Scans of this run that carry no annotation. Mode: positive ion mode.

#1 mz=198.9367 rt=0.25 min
mz	Height [%]
111.006	8
117.953	46
125.985	37
137.068	46
151.036	46
152.041	48
153.030	14
158.008	49
158.026	8
169.049	63
179.090	50
179.110	49
182.005	30
182.921	37
183.061	37
186.016	40
196.864	37
197.102	100

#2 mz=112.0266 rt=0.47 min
mz	Height [%]
93.046	38
96.052	65
103.020	100
112.029	64

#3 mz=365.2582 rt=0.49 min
mz	Height [%]
114.129	27
117.047	29
118.061	24
128.073	25
139.045	26
142.130	39
156.085	29
160.133	100
161.135	25
166.083	31
188.069	23
203.138	23
205.776	28
232.156	76
235.105	29
265.063	27
265.255	29
323.999	23
346.153	24
347.317	22
349.159	22
363.185	25

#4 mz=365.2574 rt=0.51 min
mz	Height [%]
116.110	37
131.092	30
142.060	45
142.131	32
160.132	57
167.062	34
179.060	28
185.080	29
203.102	26
218.175	29
232.085	35
232.151	100
233.156	32
273.140	27
276.220	30
276.981	31
289.212	34
295.247	27
300.150	26
304.121	31
310.094	43
319.155	30

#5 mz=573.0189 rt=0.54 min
mz	Height [%]
131.006	44
161.140	47
174.899	52
225.864	46
230.121	40
251.921	49
257.106	67
285.090	48
306.168	43
316.084	62
327.147	46
369.003	54
424.478	53
451.271	57
463.417	47
478.980	52
479.033	46
481.187	41
484.055	40
512.778	44
526.514	100
570.107	41

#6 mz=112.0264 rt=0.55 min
mz	Height [%]
89.754	5
98.788	35
103.024	43
112.027	100

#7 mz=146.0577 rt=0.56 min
mz	Height [%]
97.089	7
100.110	5
100.964	6
106.064	6
108.092	5
109.093	6
111.103	35
120.111	34
123.880	7
124.116	7
127.075	6
128.984	5
129.077	6
129.114	100
130.044	7
130.119	5
136.041	6
137.108	6
138.119	26
141.139	5
144.081	10
144.136	5

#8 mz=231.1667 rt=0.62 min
mz	Height [%]
118.086	27
128.952	28
130.030	33
131.085	32
132.098	26
146.041	26
148.039	37
150.989	27
156.035	30
163.025	28
169.133	27
181.967	36
183.112	66
187.073	31
188.125	26
203.195	30
209.058	51
209.985	27
229.016	35
229.093	27
229.155	100
231.167	41

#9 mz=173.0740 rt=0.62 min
mz	Height [%]
99.044	46
109.067	34
111.105	51
115.036	23
121.946	41
127.075	51
129.117	45
130.094	35
130.157	27
138.113	55
139.080	34
140.115	21
143.108	44
154.073	34
158.095	42
159.080	100
166.099	47
167.149	37
171.114	34

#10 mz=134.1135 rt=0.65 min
mz	Height [%]
94.012	28
95.902	52
98.097	55
103.018	15
112.026	100
113.961	12
116.093	63
116.108	45
118.067	67
122.029	75
131.012	79
132.062	41
132.094	72

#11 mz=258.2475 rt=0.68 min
mz	Height [%]
93.073	69
123.117	65
127.151	54
132.094	47
148.008	69
149.017	41
165.049	56
167.059	42
187.133	53
192.065	51
201.185	64
217.940	46
223.038	46
224.049	49
239.021	58
239.146	73
240.151	94
241.102	44
241.170	56
243.226	36
255.226	49
258.249	100

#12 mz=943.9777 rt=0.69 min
mz	Height [%]
115.038	43
315.081	21
353.018	12
413.412	30
434.940	23
457.899	50
473.977	31
701.815	22
726.876	23
726.914	19
750.899	32
755.038	20
816.561	24
816.795	12
845.896	23
885.468	21
943.976	100

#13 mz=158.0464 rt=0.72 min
mz	Height [%]
103.026	13
111.023	14
111.056	12
112.028	100
112.074	2
112.133	5
112.994	11
113.085	4
113.976	5
114.863	5
131.006	10
133.036	9
141.089	8
141.963	11
156.079	21

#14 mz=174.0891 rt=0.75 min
mz	Height [%]
95.056	52
106.891	12
110.991	60
111.063	12
114.092	46
115.037	76
116.018	33
116.104	44
119.086	12
120.109	49
127.967	61
129.115	100
129.894	12
130.121	30
131.975	24
136.139	27
155.010	47
155.110	46
158.133	75
159.079	41
174.092	44

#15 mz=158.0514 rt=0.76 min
mz	Height [%]
96.017	15
97.965	14
103.025	12
105.031	18
110.073	12
112.028	100
112.994	14
113.028	12
133.034	9
141.127	9
149.012	6
156.074	12
156.112	9

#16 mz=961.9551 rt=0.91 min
mz	Height [%]
227.083	31
229.759	27
261.319	17
293.096	26
315.094	50
436.921	41
456.975	21
463.036	28
463.207	26
482.838	31
563.952	39
726.093	11
726.957	24
759.934	21
760.872	36
817.949	25
842.813	14
867.879	11
895.485	20
922.042	17
958.994	9
959.963	100

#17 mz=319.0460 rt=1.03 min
mz	Height [%]
89.956	43
114.090	44
124.120	61
125.099	34
136.069	37
143.034	53
155.082	39
159.093	34
169.002	34
172.986	39
181.005	41
183.112	38
186.130	33
188.065	35
196.944	37
227.194	39
228.076	51
228.966	28
229.014	100
230.025	28
235.020	46
246.973	28

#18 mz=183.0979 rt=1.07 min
mz	Height [%]
79.967	23
97.970	18
120.107	22
125.055	23
128.982	21
132.986	22
141.958	19
142.060	22
142.948	18
147.063	20
153.030	19
163.015	13
167.118	22
181.015	17
181.073	37
183.101	100

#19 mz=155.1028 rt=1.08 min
mz	Height [%]
95.025	33
109.098	34
110.058	26
111.044	17
112.031	100
116.982	17
121.031	32
130.076	33
144.997	23
147.019	23

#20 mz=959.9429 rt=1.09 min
mz	Height [%]
169.846	47
260.123	71
264.018	82
333.142	75
391.012	33
440.919	47
466.975	94
536.663	47
544.961	29
554.807	43
577.190	69
589.064	100
651.863	25
714.998	90
735.032	59
743.847	65
754.797	53
756.038	84
782.993	73
791.804	84
930.181	43
957.970	47

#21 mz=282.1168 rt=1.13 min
mz	Height [%]
78.011	44
97.103	87
111.124	71
120.078	67
121.101	89
125.099	52
143.010	51
167.093	61
178.959	39
209.187	52
219.061	56
221.000	52
221.033	85
223.097	100
235.010	54
237.004	57
239.144	62
243.925	52
263.233	69
265.248	57
266.072	84
280.087	72

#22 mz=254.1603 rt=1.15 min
mz	Height [%]
89.060	43
91.056	22
133.085	40
137.055	41
160.918	47
163.028	36
191.178	34
195.119	40
207.008	45
212.096	33
219.011	21
229.018	36
234.922	34
239.149	100

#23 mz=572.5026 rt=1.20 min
mz	Height [%]
110.071	36
177.063	32
193.089	35
265.073	30
267.262	38
280.070	40
287.883	17
327.021	24
356.068	40
387.009	37
453.956	26
483.998	31
507.878	35
512.959	26
514.474	36
515.933	32
526.502	100
527.004	41
528.498	11
528.594	35
533.510	25

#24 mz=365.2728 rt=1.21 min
mz	Height [%]
131.069	46
142.124	39
160.133	79
161.137	35
163.836	37
171.122	33
176.053	39
179.130	38
188.980	41
191.957	40
206.096	32
215.097	46
217.089	38
219.099	32
231.049	46
232.153	100
233.158	63
251.099	44
276.223	34
291.083	34
317.090	31
345.188	30

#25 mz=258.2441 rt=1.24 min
mz	Height [%]
107.085	77
116.982	82
128.073	67
130.047	79
167.141	55
170.111	71
180.876	80
185.988	73
187.032	100
194.083	53
218.961	61
220.049	71
228.840	65
238.031	70
239.153	95
239.233	79
239.945	53
240.161	41
241.155	53
244.127	53
255.274	79
256.003	49

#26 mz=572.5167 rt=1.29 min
mz	Height [%]
225.897	43
227.977	21
332.213	22
353.976	23
386.856	12
389.974	26
425.019	23
449.354	6
449.418	18
457.107	23
467.448	29
482.025	16
495.479	42
506.955	27
523.960	14
526.506	100
527.001	40
527.405	10
528.484	30
530.999	29
554.634	40
572.514	29

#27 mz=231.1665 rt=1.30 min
mz	Height [%]
95.049	48
99.002	62
107.952	49
116.069	45
118.086	94
126.060	44
132.103	45
135.026	57
142.050	62
147.053	46
159.025	46
161.982	48
172.063	53
183.114	93
185.964	67
192.978	77
205.134	55
211.102	75
229.022	100
229.116	82
229.155	56
231.169	100

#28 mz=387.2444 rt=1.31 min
mz	Height [%]
136.974	75
160.134	46
185.080	59
203.062	84
227.101	56
227.920	49
242.051	74
289.195	54
292.031	57
304.853	52
311.968	77
312.106	54
313.316	66
314.063	92
325.190	59
326.970	100
355.171	59
371.220	51
385.065	62
385.190	44
385.237	79
387.240	69

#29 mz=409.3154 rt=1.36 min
mz	Height [%]
111.046	88
118.964	78
121.937	88
124.117	74
155.973	63
192.879	78
218.172	39
229.120	82
232.079	80
236.058	69
276.213	82
280.093	88
317.008	100
318.157	84
349.192	67
367.125	80
392.347	71
407.240	82

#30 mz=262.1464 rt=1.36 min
mz	Height [%]
130.053	29
132.105	100
138.098	26
143.005	13
150.854	37
169.076	23
171.140	36
180.106	35
180.950	5
197.131	18
198.112	27
202.243	24
208.957	16
212.870	26
216.881	4
219.934	26
220.190	33
228.076	15
243.133	29
244.115	33
245.126	15
247.221	32

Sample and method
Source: Homo sapiens
MS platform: maXis
Extract: ethanol-water (1:1)
Material: skin swab
Clinical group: healthy
Method: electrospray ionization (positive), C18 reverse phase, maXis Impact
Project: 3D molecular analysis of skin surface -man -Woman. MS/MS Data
